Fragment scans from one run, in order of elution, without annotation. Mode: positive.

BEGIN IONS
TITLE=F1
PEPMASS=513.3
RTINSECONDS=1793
311.3 100
513.3 100
457.2 84
147.0 65
104.1 51
469.8 44
146.4 42
184.1 41
278.9 41
490.8 40
409.9 36
163.0 35
382.6 35
337.6 34
311.2 33
385.0 32
424.8 32
458.2 31
500.4 31
264.3 31
293.1 31
355.1 31
439.3 31
474.2 31
509.0 31
189.1 30
312.3 30
477.0 30
END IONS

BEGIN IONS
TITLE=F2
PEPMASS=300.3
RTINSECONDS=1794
300.3 100
278.4 38
282.6 35
173.0 33
278.0 33
115.1 33
188.1 33
251.6 32
266.2 32
291.6 32
241.1 31
255.9 31
283.4 31
185.1 29
212.9 29
240.1 28
168.6 28
300.6 28
247.0 27
84.4 26
136.9 26
154.9 26
233.4 26
283.2 26
163.0 25
241.2 25
223.6 25
287.8 25
END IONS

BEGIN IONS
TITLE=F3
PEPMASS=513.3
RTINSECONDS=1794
311.3 100
147.0 88
457.2 56
312.3 54
333.3 46
513.3 41
339.3 33
455.8 31
441.9 29
369.4 28
502.2 28
219.2 27
461.0 27
399.7 27
443.1 27
248.2 26
238.9 26
315.6 25
510.7 25
184.1 25
426.8 25
458.3 25
75.3 24
163.2 24
415.3 24
199.2 24
240.1 24
299.1 24
END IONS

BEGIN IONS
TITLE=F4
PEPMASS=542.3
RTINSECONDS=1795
184.1 100
542.3 78
498.5 59
493.6 48
104.1 45
226.3 44
377.1 44
530.7 44
509.5 43
486.2 41
504.6 41
536.8 41
185.1 40
507.2 40
277.1 39
362.3 39
481.0 39
498.8 39
478.2 38
200.0 37
207.4 37
257.1 37
481.5 37
276.9 36
524.3 36
361.3 35
506.3 34
537.5 34
END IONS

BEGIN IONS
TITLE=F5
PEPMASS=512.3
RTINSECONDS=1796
457.2 100
184.1 88
512.3 85
311.3 53
121.1 45
459.2 44
340.3 41
449.8 41
295.1 39
381.7 39
450.0 38
383.2 38
373.8 37
380.3 37
457.0 37
147.0 35
234.1 35
265.3 35
372.9 34
395.8 33
512.0 33
476.2 31
403.0 30
494.3 30
501.7 30
104.1 30
135.1 30
254.1 30
END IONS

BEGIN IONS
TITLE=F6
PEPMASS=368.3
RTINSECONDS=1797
368.4 100
309.3 58
174.7 56
189.0 54
347.1 54
185.6 53
227.8 53
166.5 50
280.9 48
123.1 46
167.1 46
227.1 46
264.3 44
362.3 44
97.1 43
270.0 43
299.9 41
363.5 41
314.7 40
184.1 39
192.9 39
217.1 39
314.8 39
325.1 38
327.1 38
271.9 37
109.1 36
124.0 35
END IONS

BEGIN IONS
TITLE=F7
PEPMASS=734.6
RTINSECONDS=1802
184.1 100
734.6 26
562.3 22
728.7 21
446.8 21
227.2 18
648.1 18
708.7 18
570.2 17
311.2 16
698.6 16
664.2 16
309.9 15
663.6 15
185.1 15
574.3 15
543.3 15
532.2 14
230.1 14
492.3 14
645.2 14
568.8 14
663.3 13
565.3 13
657.7 13
708.5 13
734.3 13
604.7 12
END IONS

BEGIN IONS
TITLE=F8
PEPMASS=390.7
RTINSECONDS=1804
371.3 100
371.8 90
380.3 67
343.2 58
240.0 52
264.3 49
371.4 40
279.1 35
236.9 34
382.6 34
310.9 34
253.1 32
224.1 31
252.9 31
291.9 30
380.3 30
138.5 29
252.6 29
274.3 28
372.3 28
66.9 28
257.0 28
371.4 28
104.1 27
191.0 27
218.1 27
370.7 27
265.3 26
END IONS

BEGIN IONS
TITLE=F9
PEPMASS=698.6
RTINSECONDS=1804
184.1 100
399.1 37
579.4 37
179.4 37
675.8 33
264.3 33
68.7 31
646.1 30
677.4 30
678.8 30
695.3 29
92.7 29
560.5 27
89.8 27
314.3 27
651.1 27
602.2 26
97.1 24
506.3 24
696.4 24
91.6 23
299.1 23
414.8 23
578.7 22
681.7 22
698.5 22
509.1 21
618.7 20
END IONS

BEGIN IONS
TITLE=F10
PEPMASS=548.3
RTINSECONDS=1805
548.3 100
440.2 44
391.2 30
268.3 29
97.1 28
367.3 28
534.2 28
363.3 27
415.7 27
495.1 27
503.7 27
389.8 26
116.0 26
413.6 26
161.1 25
335.2 25
368.8 25
516.8 25
486.8 25
357.2 24
529.4 24
507.5 24
518.2 24
200.1 23
517.2 23
416.3 22
459.3 22
452.9 21
END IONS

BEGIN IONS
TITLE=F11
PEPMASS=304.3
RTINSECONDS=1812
304.3 100
227.9 45
263.9 44
282.2 43
154.9 42
267.4 41
191.1 39
224.9 37
136.9 36
240.1 34
279.1 34
61.1 32
278.5 32
282.4 31
286.9 29
177.0 29
229.2 28
222.5 28
251.9 28
63.9 27
229.0 27
234.1 27
207.2 26
92.5 25
137.0 24
291.6 24
173.0 23
254.0 23
END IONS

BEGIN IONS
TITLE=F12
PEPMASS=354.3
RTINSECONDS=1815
184.1 100
264.3 42
310.9 22
243.9 17
272.1 16
240.0 16
265.3 16
317.9 16
314.3 15
352.2 15
224.1 15
251.9 15
317.7 15
343.8 15
308.6 14
308.9 14
271.0 14
185.9 14
256.3 14
196.4 14
227.0 14
343.8 14
344.6 14
252.6 13
159.9 13
296.9 13
315.2 13
314.7 13
END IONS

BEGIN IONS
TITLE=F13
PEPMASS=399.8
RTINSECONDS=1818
377.8 100
399.8 59
378.3 46
398.2 39
371.3 38
319.2 37
321.2 37
332.9 37
397.8 37
313.5 36
157.1 35
331.2 35
340.2 34
399.6 34
146.1 34
386.2 34
48.8 33
184.1 33
328.2 33
376.8 33
386.1 33
126.0 32
245.2 32
377.7 32
299.1 31
367.2 31
359.3 30
343.2 30
END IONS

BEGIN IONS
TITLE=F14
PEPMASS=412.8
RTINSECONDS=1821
380.8 100
339.2 85
371.8 85
412.8 76
340.2 65
371.3 60
271.7 52
357.2 52
410.3 47
367.2 46
411.3 46
343.2 44
374.6 43
383.2 42
395.3 42
138.5 38
337.2 38
295.2 37
373.8 37
381.3 37
335.1 37
264.3 36
270.2 36
373.3 36
374.0 36
391.8 36
362.2 35
257.3 35
END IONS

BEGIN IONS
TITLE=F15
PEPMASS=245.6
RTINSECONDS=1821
136.9 100
206.6 35
212.7 32
191.0 32
228.5 32
223.7 31
200.6 31
211.8 31
213.6 31
221.9 30
203.1 29
211.6 29
212.9 29
213.9 29
115.0 28
138.5 28
182.1 28
151.1 28
154.9 28
173.0 27
204.1 27
239.9 27
118.9 26
221.2 26
85.1 25
153.0 25
194.1 25
205.6 25
END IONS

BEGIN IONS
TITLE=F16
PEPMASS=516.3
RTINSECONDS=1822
516.3 100
457.2 45
514.3 29
480.3 28
277.1 21
311.3 21
431.2 20
491.7 19
435.0 19
461.0 19
358.2 18
388.3 18
435.1 17
396.9 16
147.0 16
438.5 16
516.4 16
89.6 16
245.2 16
243.1 15
474.3 15
226.9 15
77.1 15
509.0 15
488.8 14
89.5 14
136.1 14
261.1 14
END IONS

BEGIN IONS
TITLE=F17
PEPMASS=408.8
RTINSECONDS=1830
371.3 100
339.2 71
257.6 68
390.5 67
380.3 63
318.9 61
163.0 58
163.5 58
357.2 58
372.8 57
391.8 57
199.0 56
390.7 56
167.0 55
136.9 53
298.7 53
372.5 53
388.8 53
149.1 52
313.2 51
338.2 49
385.8 49
380.4 48
395.3 48
247.2 47
271.7 47
184.1 46
364.2 45
END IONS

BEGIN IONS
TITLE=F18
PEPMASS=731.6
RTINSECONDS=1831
184.1 100
731.6 33
104.1 28
728.3 26
271.4 25
185.1 24
186.1 23
684.4 23
75.2 23
301.1 23
423.8 23
727.6 23
151.5 22
392.3 22
405.9 22
684.4 22
569.2 22
585.3 22
673.4 22
273.2 21
378.0 21
652.1 21
138.1 20
608.5 20
93.1 20
233.7 20
589.5 20
618.4 19
END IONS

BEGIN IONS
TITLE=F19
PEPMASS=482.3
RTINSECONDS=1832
184.1 100
482.3 32
348.1 27
436.3 27
460.7 27
307.1 26
375.2 26
245.1 25
378.7 25
423.6 24
231.1 23
429.0 23
474.1 23
426.8 23
385.6 22
434.2 22
290.7 22
441.7 22
463.2 21
464.3 21
289.1 21
368.0 21
275.6 20
317.4 20
240.1 20
464.2 20
473.3 20
125.0 19
END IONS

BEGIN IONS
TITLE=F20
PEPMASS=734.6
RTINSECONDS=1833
184.1 100
732.5 36
734.6 26
185.1 25
731.6 25
732.6 25
620.2 24
77.9 22
636.7 22
487.1 21
413.3 20
652.7 20
711.1 20
605.2 20
732.7 20
516.5 19
83.0 19
185.1 19
51.9 19
485.2 19
622.0 18
666.0 18
141.7 17
310.2 17
416.3 17
283.2 17
577.7 17
123.3 17
END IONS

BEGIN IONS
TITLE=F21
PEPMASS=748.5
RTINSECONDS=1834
184.1 100
397.0 46
709.7 46
119.1 44
165.8 44
699.9 44
339.3 41
413.3 41
367.9 39
609.5 37
669.2 36
746.4 35
390.3 34
423.1 33
746.5 33
364.3 32
465.2 32
606.2 32
308.3 31
484.3 31
266.3 30
421.2 30
478.8 30
546.5 30
743.1 30
744.6 30
746.6 30
748.6 30
END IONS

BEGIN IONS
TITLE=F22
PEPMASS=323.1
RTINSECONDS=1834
323.1 100
198.1 50
315.1 50
298.9 48
293.7 45
156.7 43
290.9 42
225.1 42
174.0 41
267.3 41
301.6 41
105.1 40
202.9 38
285.3 38
294.7 38
218.9 36
137.0 35
240.0 34
278.9 34
292.2 34
297.9 33
240.0 30
278.6 30
300.2 30
181.0 30
118.9 29
198.9 29
275.6 29
END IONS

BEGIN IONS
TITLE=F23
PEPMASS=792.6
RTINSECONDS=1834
184.1 100
649.5 62
789.6 56
131.1 48
649.1 38
570.5 37
650.5 36
788.4 36
185.2 34
738.1 34
792.6 34
790.5 32
772.5 30
125.0 30
656.3 30
758.6 30
185.1 28
788.6 28
523.9 27
443.2 26
738.8 26
534.2 25
599.5 25
727.5 25
508.7 25
707.2 25
385.3 24
644.7 24
END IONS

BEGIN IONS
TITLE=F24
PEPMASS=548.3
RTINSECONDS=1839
361.3 100
527.3 71
515.7 60
361.3 57
548.3 55
250.1 51
184.1 50
548.4 50
312.0 50
447.9 50
458.4 49
503.2 49
546.2 48
151.0 47
483.8 47
471.3 46
448.0 45
495.8 44
68.6 43
524.7 43
447.9 42
208.0 41
215.2 41
113.7 40
362.3 40
509.8 40
539.5 40
422.9 37
END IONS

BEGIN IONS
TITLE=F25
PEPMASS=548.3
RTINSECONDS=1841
548.3 100
184.1 84
361.3 61
96.4 54
506.2 51
536.4 49
151.1 48
531.7 48
525.6 46
341.3 44
442.0 43
444.3 43
508.0 42
164.0 41
341.3 41
475.8 41
318.3 40
522.8 39
546.7 38
178.0 36
513.7 36
282.0 35
361.3 35
432.9 35
509.8 34
121.0 33
336.8 32
442.8 32
END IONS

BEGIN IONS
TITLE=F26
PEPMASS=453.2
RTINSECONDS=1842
453.2 100
270.7 23
431.4 21
428.7 21
332.3 21
411.8 20
409.1 20
291.6 19
343.2 19
266.6 19
434.3 19
189.5 18
398.6 18
409.2 18
198.0 17
224.5 17
251.1 17
275.6 17
389.9 17
435.2 17
368.2 16
410.9 16
453.0 16
79.4 16
136.9 16
435.8 16
450.8 15
311.2 15
END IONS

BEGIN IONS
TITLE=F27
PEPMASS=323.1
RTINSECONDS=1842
323.1 100
236.1 52
275.6 49
282.6 47
300.6 47
237.0 47
287.4 43
291.9 43
129.0 38
142.6 38
262.1 37
304.7 37
193.0 36
314.7 36
300.9 35
314.7 35
276.1 34
292.7 34
321.1 33
284.9 29
106.0 28
209.0 27
278.0 26
100.1 25
163.0 25
300.0 25
303.3 24
295.0 23
END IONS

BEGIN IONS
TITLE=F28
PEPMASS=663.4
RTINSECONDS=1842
487.4 100
663.4 97
469.4 50
660.9 41
526.8 39
457.2 39
437.2 34
438.5 32
142.9 31
602.8 31
176.1 31
583.1 31
587.3 31
315.7 30
616.0 29
655.7 29
185.1 28
240.1 27
438.2 27
516.3 27
527.3 27
614.9 27
660.4 27
344.3 27
488.4 27
502.8 27
259.6 26
528.2 26
END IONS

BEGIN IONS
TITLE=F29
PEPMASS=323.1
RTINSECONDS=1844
323.1 100
315.3 31
268.1 27
275.7 26
309.4 26
302.8 26
107.1 25
293.6 25
282.6 24
115.5 24
292.1 24
245.9 23
284.6 23
279.6 22
254.9 22
287.5 22
299.9 21
247.1 21
265.3 21
92.2 20
183.0 20
236.6 20
233.1 20
236.1 20
298.7 20
321.2 20
286.4 19
286.6 19
END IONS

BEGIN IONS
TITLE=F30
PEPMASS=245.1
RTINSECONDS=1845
169.1 100
212.1 87
245.1 78
227.1 60
178.1 46
236.1 43
214.1 42
135.1 42
221.2 37
235.2 19
214.6 18
185.1 18
216.6 18
123.0 17
160.0 17
227.2 17
144.1 17
194.1 17
227.2 17
236.6 17
133.1 17
209.9 17
236.2 17
236.6 17
237.1 17
163.2 16
169.6 16
186.1 16
END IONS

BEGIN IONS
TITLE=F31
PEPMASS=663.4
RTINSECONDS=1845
663.4 100
487.4 68
437.3 51
432.8 45
398.2 43
437.2 43
488.4 43
596.2 42
487.5 41
174.9 41
415.2 38
572.3 38
299.1 35
459.3 35
527.3 35
267.3 34
335.9 34
438.2 34
656.3 34
477.8 33
525.9 32
584.6 32
594.7 31
489.4 31
617.3 31
619.2 31
159.8 30
497.0 30
END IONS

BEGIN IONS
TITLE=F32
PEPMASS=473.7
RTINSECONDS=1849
473.7 100
440.6 33
266.4 30
166.5 29
446.2 29
407.2 29
408.8 28
427.2 28
472.2 28
469.1 27
471.4 27
417.2 26
299.6 25
114.7 24
167.1 24
364.3 24
412.8 24
212.6 24
405.2 24
404.0 23
250.2 22
369.2 22
448.8 22
195.0 21
416.7 21
383.0 20
215.2 19
427.3 19
END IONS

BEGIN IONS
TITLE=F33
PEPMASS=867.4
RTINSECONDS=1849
453.2 100
454.2 36
657.8 10
867.5 10
328.2 9
455.2 8
395.9 8
457.2 8
437.2 8
453.1 8
456.2 8
453.9 8
689.7 8
815.0 8
755.3 7
810.5 7
517.3 7
544.3 7
810.6 7
864.6 7
801.6 7
451.6 7
828.8 7
536.2 6
679.9 6
865.7 6
522.2 6
554.8 6
END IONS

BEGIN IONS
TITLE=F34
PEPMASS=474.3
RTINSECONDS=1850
474.3 100
381.1 51
442.9 51
328.5 49
337.2 48
104.1 47
163.0 44
412.1 43
417.5 42
454.7 42
368.0 41
474.3 41
334.8 41
407.7 41
406.7 39
413.3 39
237.0 38
431.2 38
474.2 38
381.7 36
121.1 35
351.1 35
360.9 35
322.2 34
427.8 34
370.2 33
405.1 33
426.3 33
END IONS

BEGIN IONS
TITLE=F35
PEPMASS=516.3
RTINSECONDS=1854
516.3 100
513.3 65
513.3 37
514.3 34
514.3 32
154.3 30
462.0 28
217.2 27
457.2 27
475.3 26
516.4 26
512.6 25
469.1 25
513.8 25
342.4 24
425.8 24
459.8 24
443.5 24
513.4 23
513.9 23
97.0 23
134.9 23
459.2 23
147.0 22
311.3 22
397.4 22
454.2 21
467.7 21
END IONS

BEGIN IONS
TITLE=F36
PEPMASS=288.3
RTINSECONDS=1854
275.6 100
266.6 76
276.1 67
288.3 66
267.1 53
210.0 38
276.6 38
135.1 36
106.1 34
157.5 34
158.6 34
261.6 34
267.2 34
284.6 34
255.0 34
249.9 33
238.6 32
90.6 31
138.5 30
149.5 30
276.0 29
184.1 29
184.2 29
246.9 29
269.3 26
258.6 25
288.2 25
265.0 24
END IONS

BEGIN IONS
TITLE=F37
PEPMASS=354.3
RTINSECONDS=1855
184.1 100
264.3 73
265.3 42
256.3 39
311.2 36
201.1 34
308.8 31
319.9 28
346.8 28
323.2 27
338.9 26
354.1 26
185.1 25
253.2 25
237.1 25
298.4 25
343.1 25
313.3 24
285.0 23
230.9 23
319.4 23
105.1 22
125.0 22
294.2 21
329.2 21
264.3 20
270.4 20
267.1 19
END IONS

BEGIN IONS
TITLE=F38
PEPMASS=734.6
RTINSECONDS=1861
184.1 100
734.6 58
732.6 46
185.1 37
670.4 29
257.2 28
69.6 25
85.6 25
732.6 24
597.5 23
184.0 23
275.1 23
676.3 23
59.0 22
125.0 22
481.1 22
564.8 22
598.5 22
684.5 21
612.8 20
74.2 20
327.1 19
548.2 18
655.0 18
440.9 18
598.1 18
690.2 18
731.4 18
END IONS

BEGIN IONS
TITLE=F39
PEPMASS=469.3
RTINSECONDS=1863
469.3 100
444.2 53
348.1 51
404.1 48
388.4 46
148.9 44
343.0 44
346.0 44
364.9 44
241.1 43
290.7 43
171.1 41
358.9 41
418.5 41
426.8 41
455.2 39
275.0 38
430.9 38
458.7 37
409.3 36
413.7 35
467.4 35
469.4 35
174.1 34
467.3 34
219.1 32
339.2 32
363.0 31
END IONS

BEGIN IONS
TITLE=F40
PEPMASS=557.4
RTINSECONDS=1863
557.4 100
319.3 38
159.1 37
260.1 36
480.3 35
520.8 34
385.3 34
542.3 34
282.1 33
243.2 32
513.2 32
488.2 32
536.9 32
46.3 30
117.1 30
209.1 30
340.2 30
526.8 30
457.2 29
462.3 29
225.4 29
282.3 29
347.3 29
497.2 28
288.9 27
481.3 27
496.9 27
538.1 27
END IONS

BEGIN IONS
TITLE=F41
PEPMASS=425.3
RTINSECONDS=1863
425.3 100
339.2 48
337.2 46
142.7 42
99.0 39
181.2 38
405.1 37
333.2 36
376.6 36
389.0 36
350.7 35
247.2 35
412.8 35
239.9 34
307.8 34
392.2 34
213.2 33
230.9 33
159.0 33
215.5 33
381.2 33
389.2 33
107.1 32
113.1 32
342.9 32
243.6 31
331.2 31
338.3 31
END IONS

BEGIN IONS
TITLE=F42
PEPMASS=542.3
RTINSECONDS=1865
542.3 100
147.0 81
483.3 62
504.2 57
337.3 55
507.5 48
385.3 46
338.3 36
360.3 36
359.9 35
122.2 30
373.3 30
540.2 30
346.6 29
542.0 29
416.2 29
434.0 28
475.4 28
521.2 28
441.3 26
104.1 26
282.6 26
363.6 26
411.7 26
508.3 26
498.5 25
156.9 25
442.3 25
END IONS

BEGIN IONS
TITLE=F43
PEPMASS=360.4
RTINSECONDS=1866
360.4 100
268.3 20
309.9 15
306.7 15
287.1 15
336.1 14
329.2 13
358.4 13
237.1 12
340.2 12
347.7 12
314.4 12
193.1 11
113.1 11
210.9 11
325.1 11
338.3 10
198.1 10
249.6 10
294.1 10
299.0 10
324.8 10
325.3 10
341.2 10
91.1 9
233.1 9
191.0 9
301.7 9
END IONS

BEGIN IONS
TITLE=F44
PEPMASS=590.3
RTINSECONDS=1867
590.3 100
578.3 39
374.2 37
377.9 36
109.1 35
459.2 34
299.1 34
503.2 33
578.8 33
93.1 32
147.1 32
181.0 32
300.1 31
152.7 30
363.6 30
145.1 30
183.1 30
545.2 29
434.9 28
527.2 28
529.9 28
531.3 28
337.0 28
522.2 28
302.2 27
147.0 26
337.2 26
385.3 26
END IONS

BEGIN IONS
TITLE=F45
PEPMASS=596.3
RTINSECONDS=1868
596.3 100
554.2 78
594.5 65
593.7 63
313.3 57
109.1 54
304.2 50
549.8 47
529.7 45
536.3 45
594.3 45
197.0 44
455.0 44
188.0 43
296.1 42
314.3 42
536.2 42
386.3 41
536.5 41
104.1 39
443.2 39
526.7 39
537.3 39
539.3 39
449.7 38
503.2 38
521.3 37
523.2 37
END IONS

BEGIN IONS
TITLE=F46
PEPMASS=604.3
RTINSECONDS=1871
604.3 100
602.3 46
326.8 39
341.3 39
104.1 35
337.2 34
529.6 34
184.1 34
473.2 33
259.1 33
558.8 33
290.2 32
455.2 32
303.7 31
558.3 31
295.2 31
337.2 30
584.4 29
483.2 28
489.3 27
551.7 27
563.3 27
92.0 26
162.9 26
375.0 26
155.0 26
240.0 25
565.3 25
END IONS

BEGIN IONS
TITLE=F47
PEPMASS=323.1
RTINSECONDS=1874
323.1 100
280.7 20
281.9 18
273.6 17
145.1 16
240.1 16
274.2 16
138.5 16
301.6 16
310.6 16
151.5 15
137.1 15
267.9 15
275.4 15
300.0 14
292.2 14
211.0 13
149.0 13
280.2 13
291.6 13
291.9 13
302.2 13
258.6 12
289.1 12
292.6 12
166.1 11
280.1 11
305.5 11
END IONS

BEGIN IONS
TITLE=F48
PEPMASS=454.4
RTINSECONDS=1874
279.6 100
454.4 84
454.2 57
435.3 54
413.8 52
369.1 49
383.7 49
409.2 49
409.6 47
260.1 46
340.8 46
431.8 46
272.1 41
301.6 41
343.2 41
210.6 40
275.6 40
298.1 40
324.1 40
303.1 39
392.8 39
133.1 38
320.6 38
371.2 38
427.5 38
94.3 37
144.1 37
215.1 36
END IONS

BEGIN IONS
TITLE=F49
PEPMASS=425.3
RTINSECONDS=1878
425.3 100
323.2 27
404.2 25
230.6 24
379.8 24
348.9 23
170.8 23
282.3 22
320.2 22
195.9 21
270.6 21
389.1 21
245.6 21
215.1 20
180.9 19
184.1 19
345.2 19
423.8 19
367.2 18
218.1 18
279.7 18
355.6 18
127.0 17
355.3 17
365.1 17
281.1 17
337.2 17
125.1 17
END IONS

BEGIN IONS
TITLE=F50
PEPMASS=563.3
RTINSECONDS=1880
507.3 100
147.0 55
361.3 44
184.1 38
563.4 37
510.3 32
495.2 26
558.6 26
428.2 25
524.7 25
383.3 24
438.9 23
561.4 23
103.6 23
121.1 23
563.3 23
544.3 22
514.2 22
398.8 21
523.3 21
261.0 21
343.2 21
147.1 20
201.1 20
337.2 20
136.0 19
310.9 19
563.3 19
END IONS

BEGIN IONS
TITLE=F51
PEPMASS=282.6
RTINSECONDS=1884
234.1 100
125.0 92
247.1 91
269.9 89
91.1 88
237.9 88
271.7 86
191.1 80
261.6 80
280.1 80
194.6 78
202.9 78
240.1 77
127.0 75
158.9 71
214.1 71
259.0 71
159.5 69
214.0 69
271.2 69
147.1 68
237.9 68
250.9 66
125.7 65
157.5 65
237.4 65
262.0 65
279.1 65
END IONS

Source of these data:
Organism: Mus musculus
Mass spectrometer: maXis
Study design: Mass spectrometry of mouse samples from a maternal immune stimulation model of autism. Samples cover feces, intestine, cecum, brain and serum, plus plant feed and control runs.
Run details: material: intestine
Dataset: Autism MIA mouse model 20140808
Keywords: proteomics
